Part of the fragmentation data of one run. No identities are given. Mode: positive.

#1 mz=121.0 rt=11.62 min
57.8:3 58.8:7 73.8:56 74.9:1 88.8:1 93.0:5 100.0:2 101.9:100 102.8:13 108.5:8

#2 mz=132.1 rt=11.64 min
83.8:20 84.8:100 85.8:1 101.9:1 102.8:11

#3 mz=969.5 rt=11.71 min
895.8:23 902.4:23 918.9:31 922.6:54 926.4:32 942.2:34 946.1:31 948.6:24 950.0:100 950.9:86

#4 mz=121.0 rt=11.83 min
57.8:5 58.8:9 59.9:2 73.8:56 88.9:3 92.9:14 99.5:2 101.8:100 102.8:14 108.4:6

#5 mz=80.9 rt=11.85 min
60.9:22 69.9:100 78.8:31

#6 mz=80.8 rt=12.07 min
60.9:28 69.9:100 71.0:3 78.8:45

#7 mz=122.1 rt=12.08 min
73.9:9 75.0:12 79.0:7 88.9:8 92.8:43 93.9:10 102.8:36 103.8:100 104.9:14 121.9:12

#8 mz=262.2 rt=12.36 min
148.1:35 148.9:43 185.8:34 203.1:34 218.0:76 218.8:35 243.2:49 244.1:39 246.1:100 250.3:35

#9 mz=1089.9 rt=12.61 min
829.2:38 995.5:35 1016.4:27 1030.7:100 1043.5:22 1057.2:36 1058.0:42 1062.1:24 1070.8:28 1071.6:55

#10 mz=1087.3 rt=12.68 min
961.5:26 970.9:63 1002.9:21 1014.6:21 1027.4:38 1028.1:100 1029.4:62 1044.1:30 1068.2:35 1068.9:59

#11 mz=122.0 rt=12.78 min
73.9:26 74.9:69 78.8:40 79.9:19 92.9:100 93.9:23 95.0:54 102.9:74 103.8:68 104.9:27

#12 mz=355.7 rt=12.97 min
164.8:19 207.9:9 241.1:9 267.1:12 284.9:21 288.1:15 295.0:8 311.1:14 337.0:100 338.1:70

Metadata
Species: Streptomyces coelicolor
Mass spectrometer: LTQ FT
Preparation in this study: nanoDESI-MS directly from colonies on agar; polar and non-polar extraction solvents; LTQ FT instrument.
Sample: strain: M145; treatment: HYM signaling metabolite; material: colony on agar; time: day 1
Dataset: Streptomyces coelicolor vs. bacterial signaling molecules
